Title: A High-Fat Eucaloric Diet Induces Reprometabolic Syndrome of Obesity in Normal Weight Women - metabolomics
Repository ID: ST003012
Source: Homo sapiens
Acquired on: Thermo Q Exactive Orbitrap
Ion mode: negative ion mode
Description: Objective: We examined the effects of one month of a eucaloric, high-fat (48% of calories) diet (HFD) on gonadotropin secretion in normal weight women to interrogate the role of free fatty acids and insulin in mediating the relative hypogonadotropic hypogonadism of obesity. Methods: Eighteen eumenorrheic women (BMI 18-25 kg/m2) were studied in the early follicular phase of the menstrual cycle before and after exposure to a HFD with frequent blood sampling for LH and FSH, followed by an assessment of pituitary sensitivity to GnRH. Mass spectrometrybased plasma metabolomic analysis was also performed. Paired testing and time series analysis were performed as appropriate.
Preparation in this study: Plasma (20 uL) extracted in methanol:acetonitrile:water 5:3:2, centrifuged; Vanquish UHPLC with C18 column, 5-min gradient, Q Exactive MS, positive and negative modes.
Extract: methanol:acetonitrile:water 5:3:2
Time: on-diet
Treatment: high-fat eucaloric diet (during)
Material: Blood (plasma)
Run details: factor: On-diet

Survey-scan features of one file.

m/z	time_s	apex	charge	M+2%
116.924	3	5.3e4	-	-
118.926	6	2.0e5	-	-
118.926	7	2.0e5	-	-
118.926	10	2.4e5	-	-
131.035	11	1.5e4	-	-
83.026	11	1.4e4	-	-
131.035	14	1.4e4	-	-
100.998	14	1.7e5	-	-
99.990	14	2.5e4	-	-
116.923	20	5.5e4	-	-
118.926	20	2.4e5	-	-
99.990	23	2.3e4	-	-
118.926	25	2.6e5	1	-
200.858	25	1.5e4	-	-
219.851	25	1.4e4	-	-
122.966	25	1.4e4	-	-
83.026	25	1.3e4	-	-
115.002	25	1.3e4	-	-
117.931	27	1.3e4	-	-
217.854	28	6.3e4	-	-
369.983	28	2.2e5	-	-
380.999	28	3.8e5	-	-
259.013	28	3.6e5	-	-
692.017	28	3.6e5	-	-
694.014	28	2.6e5	-	-
368.985	28	1.9e5	-	-
161.960	28	1.6e5	-	-
87.001	28	9.4e4	-	-
674.043	29	2.2e5	-	-
230.982	29	2.0e5	-	-
522.007	29	1.4e5	-	-
420.010	29	1.2e5	-	-
188.947	29	9.8e4	-	-
175.495	29	4.1e5	-	-
339.015	29	3.8e5	-	-
687.027	29	2.7e5	-	-
678.540	29	1.9e5	-	-
86.751	29	1.3e5	-	-
290.006	29	1.9e5	-	-
217.003	29	1.5e5	-	-
185.994	29	1.1e5	-	-
177.992	30	2.1e5	-	-
669.054	30	2.0e5	-	-
211.987	30	1.9e5	-	-
163.003	30	1.8e5	-	-
108.036	30	1.7e5	-	-
496.047	30	1.7e5	-	-
169.976	30	1.7e5	-	-
82.258	30	1.6e5	-	-
240.043	30	1.5e5	-	-
228.990	30	1.4e5	-	-
231.979	30	1.0e5	-	-
229.984	30	2.6e5	-	-
214.025	30	2.3e5	-	-
140.002	30	2.2e5	-	-
257.008	30	1.9e5	-	-
244.001	30	1.7e5	-	-
316.993	30	1.6e5	-	-
337.021	30	1.5e5	-	-
298.011	30	1.4e5	-	-
97.967	30	1.4e5	-	-
327.015	30	3.6e5	-	-
254.994	30	2.5e5	-	-
345.025	30	1.9e5	-	-
361.020	30	1.4e5	-	-
87.031	30	1.3e5	-	-
115.063	31	3.7e5	-	-
271.025	31	3.3e5	-	-
171.077	31	2.7e5	-	-
129.066	31	2.7e5	-	-
176.495	31	2.6e5	-	-
173.093	31	2.5e5	-	-
169.061	31	2.2e5	-	-
175.503	31	2.1e5	-	-
98.965	31	1.9e5	-	-
387.035	31	1.8e5	-	-
373.009	31	1.8e5	-	-
105.073	31	1.6e5	-	-
627.091	31	1.6e5	-	-
969.131	31	1.5e5	-	-
98.963	31	1.5e5	-	-
290.100	31	1.4e5	-	-
73.016	31	1.1e5	-	-
330.095	31	4.1e5	-	-
641.091	31	3.8e5	1	-
231.062	31	3.8e5	-	-
351.014	31	3.6e5	-	-
184.985	31	3.5e5	-	-
352.015	31	3.4e5	-	-
321.042	31	3.2e5	-	-
913.212	31	3.2e5	-	-
935.182	31	3.0e5	-	-
212.959	31	2.9e5	-	-
256.001	31	2.9e5	-	-
246.086	31	2.7e5	-	-
228.075	31	2.4e5	-	-
311.037	31	2.2e5	-	-
197.056	31	2.2e5	-	-
269.009	31	2.2e5	-	-
283.026	31	2.0e5	-	-
